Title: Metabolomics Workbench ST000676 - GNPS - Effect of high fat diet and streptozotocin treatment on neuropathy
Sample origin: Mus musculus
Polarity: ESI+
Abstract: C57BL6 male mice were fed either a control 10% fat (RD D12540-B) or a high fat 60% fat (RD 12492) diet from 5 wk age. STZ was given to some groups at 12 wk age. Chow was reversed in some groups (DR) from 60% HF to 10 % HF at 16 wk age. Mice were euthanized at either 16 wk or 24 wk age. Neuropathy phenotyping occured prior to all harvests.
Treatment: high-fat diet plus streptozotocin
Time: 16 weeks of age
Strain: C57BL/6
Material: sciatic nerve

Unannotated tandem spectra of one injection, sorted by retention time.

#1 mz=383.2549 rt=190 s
247.2382   2; 301.1389   50; 323.2241   100; 323.2846   2; 324.2268   4;
341.2383   3; 365.3254   3; 383.2516   97

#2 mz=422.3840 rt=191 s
89.0586   4; 133.0879   10; 177.1118   4; 195.1222   20; 223.1531   3;
299.2914   2; 323.2324   7; 324.3248   2; 336.3147   3; 354.2441   3;
359.3214   8; 379.3579   3; 387.3238   13; 405.1527   3; 405.2721   3;
405.3547   100; 405.4255   5; 422.3872   97

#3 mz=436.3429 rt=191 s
71.0856   4; 149.0216   31; 167.0389   8; 261.0411   3; 265.1498   1;
279.1588   6; 279.1764   2; 377.1211   9; 377.1338   4; 391.2795   28;
391.3011   5; 395.2536   2; 401.2625   5; 401.3299   6; 419.3089   16;
419.3677   4; 419.3909   3; 436.3480   100

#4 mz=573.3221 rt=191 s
59.0644   3; 119.0865   5; 133.0953   6; 161.1315   19; 161.1449   3;
263.1140   2; 415.2634   3; 472.1530   6; 513.2281   3; 538.3333   10;
555.1763   2; 556.3139   12; 556.3281   16; 573.3292   100

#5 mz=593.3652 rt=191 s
89.0625   1; 248.8014   1; 251.0453   4; 307.1098   6; 363.1708   20;
419.2333   14; 463.3496   1; 475.2924   9; 475.3162   2; 537.3002   3;
576.3624   1; 593.3580   100

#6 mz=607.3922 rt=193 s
255.0853   2; 263.0818   2; 301.0782   2; 301.1408   93; 323.2278   64;
329.2439   64; 341.2420   5; 414.2645   2; 547.2427   3; 607.3929   100

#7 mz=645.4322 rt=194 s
301.0746   3; 301.1406   100; 367.2797   13; 460.2718   2; 585.3883   2

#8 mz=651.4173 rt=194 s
59.0623   3; 293.2395   2; 307.2452   4; 345.2106   1; 345.2274   1;
367.2798   13; 367.3235   1; 399.2802   1; 399.3026   6; 577.5032   1;
591.3079   1; 591.5139   1; 609.5234   2; 610.5129   1; 633.5121   1;
633.5564   1; 634.3738   1; 651.4175   100

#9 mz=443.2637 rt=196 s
309.2104   36; 323.2258   91; 341.2306   4; 383.2473   25; 443.2596   100

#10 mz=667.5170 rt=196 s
309.2101   14; 323.2257   12; 341.2310   1; 383.2481   3; 607.4983   11;
607.5496   1; 649.4960   1; 665.3904   1; 667.5174   100

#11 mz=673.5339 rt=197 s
329.2422   100; 367.2827   17; 389.2625   6; 613.4990   4; 673.5349   90

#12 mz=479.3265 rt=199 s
59.0626   17; 88.1128   19; 89.1155   4; 309.2100   4; 323.2274   1;
338.1930   1; 383.2657   2; 413.2708   1; 419.1751   1; 419.2104   2;
419.2332   1; 419.3875   1; 435.2879   1; 443.1949   1; 443.2711   1;
447.4005   2; 477.7830   1; 479.3264   100
